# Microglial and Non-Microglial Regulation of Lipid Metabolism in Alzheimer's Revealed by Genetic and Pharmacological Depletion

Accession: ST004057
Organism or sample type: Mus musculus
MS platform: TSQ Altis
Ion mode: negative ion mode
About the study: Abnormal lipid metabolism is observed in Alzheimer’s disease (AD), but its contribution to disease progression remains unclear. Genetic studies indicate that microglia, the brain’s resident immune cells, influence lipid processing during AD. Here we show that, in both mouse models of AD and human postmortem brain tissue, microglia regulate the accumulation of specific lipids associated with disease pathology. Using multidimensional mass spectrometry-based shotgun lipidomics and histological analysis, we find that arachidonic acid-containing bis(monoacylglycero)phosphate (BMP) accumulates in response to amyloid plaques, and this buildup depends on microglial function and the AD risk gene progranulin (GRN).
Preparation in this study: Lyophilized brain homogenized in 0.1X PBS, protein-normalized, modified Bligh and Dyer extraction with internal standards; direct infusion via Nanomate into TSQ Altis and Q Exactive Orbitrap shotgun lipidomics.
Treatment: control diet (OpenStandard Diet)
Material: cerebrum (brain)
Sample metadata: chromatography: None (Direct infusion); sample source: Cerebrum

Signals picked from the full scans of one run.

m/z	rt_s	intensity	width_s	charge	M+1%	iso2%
895.9	38	3.4e4	20	-	-	-
856.5	38	3.1e4	20	-	-	-
982.5	38	3.1e4	5	-	-	-
682.9	38	6.1e4	6	-	-	-
822.5	38	5.8e4	10	-	-	-
815.6	38	5.6e4	14	-	-	-
714.7	38	5.5e4	7	-	-	-
757.3	38	5.4e4	6	-	-	-
808.6	38	5.4e4	18	-	-	-
652.6	38	5.2e4	8	-	-	-
904.1	38	5.2e4	5	-	-	-
912.1	38	4.9e4	4	-	-	-
846.3	38	4.8e4	12	1	76	-
635.2	38	4.7e4	10	-	-	-
825.5	38	4.7e4	22	-	-	-
783.2	38	4.0e4	22	-	-	-
653.4	38	4.0e4	6	-	-	-
991.8	38	3.5e4	11	-	-	-
996.8	38	2.9e4	13	-	-	-
985.1	38	2.8e4	8	-	-	-
833.1	39	8.8e4	7	-	-	-
742.6	39	7.1e4	16	1	70	-
956.4	39	6.6e4	7	1	50	-
630.5	39	6.5e4	19	-	-	-
738.1	39	5.2e4	9	-	-	-
783.9	39	5.0e4	10	-	-	-
838.2	39	4.9e4	22	-	-	-
848.9	39	4.3e4	5	-	-	-
927.4	39	4.2e4	5	1	88	-
910.6	39	4.1e4	21	-	-	-
924.0	39	3.8e4	13	-	-	-
932.8	39	3.5e4	16	-	-	-
964.4	39	3.4e4	5	-	-	-
898.2	39	3.3e4	12	-	-	-
830.5	39	3.1e4	7	-	-	-
989.6	39	2.9e4	7	-	-	-
751.5	40	7.5e4	2	-	-	-
685.3	40	7.2e4	14	-	-	-
768.5	40	6.9e4	47	-	-	-
627.9	40	6.8e4	20	-	-	-
889.8	40	5.8e4	5	-	-	-
867.0	40	5.2e4	6	-	-	-
970.5	40	4.4e4	6	-	-	-
975.8	40	4.0e4	15	-	-	-
804.9	40	3.8e4	10	-	-	-
913.4	40	3.5e4	20	-	-	-
896.5	40	3.4e4	21	-	-	-
724.0	40	3.3e4	11	-	-	-
917.2	40	2.9e4	9	-	-	-
815.2	40	2.7e4	9	-	-	-
875.5	40	2.7e4	11	-	-	-
744.4	41	6.9e4	19	-	-	-
831.3	41	6.1e4	4	-	-	-
673.4	41	6.0e4	10	-	-	-
712.7	41	5.6e4	11	-	-	-
739.8	41	5.1e4	18	-	-	-
818.9	41	4.9e4	14	-	-	-
759.8	41	4.6e4	13	-	-	-
798.3	41	4.1e4	17	-	-	-
671.3	41	3.9e4	7	-	-	-
945.8	41	3.7e4	10	-	-	-
920.9	41	3.6e4	13	-	-	-
909.6	41	3.2e4	9	-	-	-
993.2	41	3.2e4	4	-	-	-
881.2	41	3.0e4	5	-	-	-
814.0	41	3.0e4	6	-	-	-
801.7	41	3.0e4	6	-	-	-
949.8	41	2.9e4	6	-	-	-
995.0	41	2.6e4	5	-	-	-
684.5	42	9.1e4	14	-	-	-
741.9	42	5.2e4	12	-	-	-
773.1	42	5.1e4	13	-	-	-
941.8	42	4.7e4	42	-	-	-
843.0	42	4.2e4	16	-	-	-
931.8	42	3.9e4	8	-	-	-
947.5	42	3.4e4	15	-	-	-
960.1	42	3.0e4	8	1	82	-
872.2	42	2.9e4	6	-	-	-
684.0	42	7.2e4	12	1	70	-
669.9	42	6.4e4	9	-	-	-
899.6	42	5.3e4	6	1	77	-
754.1	42	5.2e4	18	-	-	-
963.6	42	4.9e4	13	-	-	-
808.1	42	4.8e4	8	-	-	-
706.1	42	4.3e4	8	-	-	-
950.5	42	4.2e4	13	-	-	-
677.2	42	4.1e4	6	-	-	-
699.2	42	3.9e4	8	-	-	-
976.5	42	3.9e4	7	-	-	-
782.4	42	3.8e4	10	-	-	-
916.4	42	2.9e4	8	-	-	-
614.8	43	7.8e4	9	-	-	-
696.5	43	7.7e4	9	-	-	-
789.5	43	6.8e4	15	-	-	-
606.5	43	6.2e4	19	-	-	-
777.6	43	6.1e4	6	-	-	-
646.3	43	6.1e4	17	-	-	-
888.5	43	5.9e4	35	-	-	-
639.0	43	5.9e4	28	-	-	-
724.7	43	5.0e4	9	-	-	-
799.3	43	4.6e4	10	-	-	-
906.0	43	4.3e4	8	1	70	-
616.3	43	4.0e4	6	-	-	-
690.6	43	3.9e4	6	-	-	-
802.7	43	3.8e4	10	-	-	-
898.5	43	3.6e4	4	-	-	-
806.6	44	6.9e4	6	-	-	-
643.9	44	6.6e4	14	-	-	-
810.5	44	6.2e4	20	-	-	-
672.5	44	5.5e4	14	-	-	-
855.9	44	4.9e4	18	-	-	-
895.1	44	3.9e4	6	-	-	-
945.4	44	3.2e4	8	-	-	-
987.6	44	3.2e4	9	-	-	-
645.5	44	3.2e4	5	-	-	-
999.4	44	3.1e4	13	-	-	-
956.8	44	2.8e4	14	-	-	-
910.3	44	2.6e4	12	-	-	-
772.2	45	6.6e4	15	-	-	-
681.3	45	5.1e4	10	-	-	-
880.7	45	4.7e4	3	-	-	-
980.2	45	4.0e4	6	-	-	-
867.5	45	3.6e4	13	-	-	-
735.7	45	3.1e4	15	-	-	-
833.3	46	6.8e4	3	-	-	-
862.0	46	6.5e4	6	-	-	-
633.5	46	5.6e4	24	-	-	-
948.4	46	5.4e4	4	-	-	-
715.5	46	5.3e4	7	-	-	-
710.6	46	5.2e4	7	-	-	-
752.9	46	5.2e4	16	-	-	-
674.3	46	4.9e4	11	-	-	-
629.7	46	4.9e4	7	-	-	-
643.5	46	4.7e4	9	-	-	-
650.5	46	4.5e4	12	-	-	-
892.4	46	4.3e4	11	1	71	-
676.3	46	4.2e4	9	-	-	-
952.2	46	3.8e4	25	-	-	-
984.5	46	3.0e4	10	-	-	-
977.4	46	2.9e4	6	-	-	-
939.4	46	2.9e4	6	-	-	-
843.8	47	5.4e4	13	-	-	-
777.8	47	5.4e4	2	-	-	-
707.8	47	4.5e4	7	-	-	-
736.6	47	4.4e4	21	-	-	-
988.5	47	3.1e4	11	-	-	-
921.3	47	2.9e4	7	-	-	-
979.6	47	2.7e4	15	-	-	-
926.1	47	2.6e4	13	-	-	-
622.9	47	7.3e4	30	-	-	-
734.8	47	5.2e4	11	-	-	-
721.7	47	5.0e4	8	-	-	-
837.1	47	4.8e4	8	-	-	-
716.2	47	4.7e4	5	-	-	-
858.6	47	4.5e4	13	-	-	-
909.2	47	4.4e4	7	-	-	-
876.9	47	3.9e4	8	-	-	-
926.9	47	3.6e4	6	-	-	-
991.2	47	2.5e4	8	-	-	-
912.2	47	2.4e4	5	-	-	-
775.5	48	8.1e4	15	-	-	-
634.1	48	6.1e4	15	-	-	-
724.3	48	5.5e4	11	-	-	-
858.0	48	5.4e4	18	-	-	-
632.6	48	5.2e4	7	-	-	-
827.2	48	4.8e4	21	-	-	-
849.7	48	4.6e4	14	-	-	-
975.0	48	4.2e4	4	-	-	-
753.7	48	4.1e4	11	-	-	-
946.3	48	4.0e4	13	-	-	-
986.0	48	3.9e4	18	-	-	-
780.3	48	3.8e4	10	-	-	-
967.9	48	3.2e4	6	-	-	-
658.1	49	6.2e4	10	-	-	-
705.6	49	5.9e4	10	-	-	-
641.7	49	5.8e4	6	-	-	-
754.5	49	5.8e4	10	1	73	-
756.7	49	5.5e4	6	-	-	-
611.4	49	5.3e4	9	-	-	-
938.9	49	4.4e4	6	-	-	-
901.6	49	3.6e4	5	-	-	-
992.8	49	3.6e4	12	-	-	-
631.4	49	3.4e4	6	-	-	-
929.6	49	3.0e4	6	-	-	-
997.8	49	2.9e4	6	-	-	-
631.9	50	7.7e4	11	-	-	-
621.9	50	6.7e4	10	-	-	-
702.8	50	5.4e4	6	-	-	-
601.0	50	4.5e4	5	-	-	-
801.4	50	4.1e4	6	-	-	-
893.1	50	3.6e4	16	-	-	-
845.9	50	3.0e4	5	-	-	-
737.1	51	5.0e4	6	-	-	-
882.6	51	4.9e4	15	-	-	-
704.0	51	4.0e4	10	-	-	-
865.2	51	3.9e4	10	-	-	-
869.6	51	3.9e4	15	-	-	-
854.6	51	3.4e4	8	-	-	-
938.3	51	3.2e4	7	-	-	-
693.2	51	7.5e4	3	-	-	-
